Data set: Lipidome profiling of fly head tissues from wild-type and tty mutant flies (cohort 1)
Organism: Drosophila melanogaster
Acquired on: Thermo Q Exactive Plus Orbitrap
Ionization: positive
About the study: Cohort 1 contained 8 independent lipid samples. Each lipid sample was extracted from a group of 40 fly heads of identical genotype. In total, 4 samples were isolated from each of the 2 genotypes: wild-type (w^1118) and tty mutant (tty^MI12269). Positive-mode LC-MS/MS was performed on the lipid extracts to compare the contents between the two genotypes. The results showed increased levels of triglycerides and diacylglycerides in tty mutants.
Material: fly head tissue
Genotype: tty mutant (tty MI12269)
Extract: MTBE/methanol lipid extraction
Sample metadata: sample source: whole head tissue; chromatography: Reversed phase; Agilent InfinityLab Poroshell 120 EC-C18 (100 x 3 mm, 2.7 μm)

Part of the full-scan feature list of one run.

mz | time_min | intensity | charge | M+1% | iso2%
316.176 | 6.24 | 9.9e4 | 1 | 17 | -
324.084 | 6.29 | 1.2e5 | - | - | -
330.191 | 6.36 | 1.2e5 | 1 | 17 | -
324.067 | 6.45 | 9.5e4 | 1 | 19 | 68
481.147 | 6.48 | 2.9e5 | 1 | 29 | -
377.192 | 6.50 | 1.7e5 | 1 | 18 | -
327.141 | 6.53 | 1.4e5 | 1 | 17 | -
322.186 | 6.53 | 6.5e4 | 1 | 22 | -
418.243 | 6.54 | 2.3e5 | - | - | -
403.175 | 6.55 | 5.3e5 | 1 | 23 | -
441.131 | 6.55 | 2.0e5 | 1 | 26 | -
420.201 | 6.55 | 5.1e5 | 1 | 28 | 5
448.233 | 6.55 | 1.5e5 | 1 | 31 | -
305.159 | 6.56 | 2.0e5 | - | - | -
369.097 | 6.58 | 1.5e5 | - | - | -
422.320 | 6.58 | 5.9e4 | - | - | -
419.247 | 6.58 | 5.8e4 | - | - | -
479.386 | 6.59 | 2.6e5 | - | - | -
301.068 | 6.59 | 8.9e4 | 1 | 16 | -
379.215 | 6.59 | 8.4e4 | 1 | 22 | 12
768.538 | 6.59 | 6.7e4 | - | - | -
394.283 | 6.60 | 1.2e5 | 1 | 14 | -
310.235 | 6.60 | 6.1e4 | - | - | -
378.212 | 6.61 | 3.9e5 | - | - | -
425.136 | 6.62 | 5.8e5 | - | - | -
418.222 | 6.62 | 4.3e5 | - | - | -
449.348 | 6.62 | 2.5e5 | 1 | 29 | -
421.317 | 6.62 | 2.4e5 | - | - | -
398.241 | 6.62 | 2.2e5 | 1 | 27 | -
419.170 | 6.62 | 2.0e5 | 1 | 23 | -
413.176 | 6.62 | 2.0e5 | - | - | -
476.245 | 6.62 | 9.5e4 | - | - | -
447.217 | 6.62 | 6.2e4 | 1 | 31 | -
460.269 | 6.63 | 5.3e5 | - | - | -
385.165 | 6.63 | 2.2e5 | 1 | 25 | -
431.187 | 6.63 | 6.6e4 | - | - | -
500.281 | 6.64 | 1.3e5 | 1 | 41 | -
429.207 | 6.64 | 6.8e4 | 1 | 26 | 100
448.213 | 6.65 | 2.2e5 | 1 | 27 | -
790.379 | 6.66 | 3.6e5 | 1 | 40 | 15
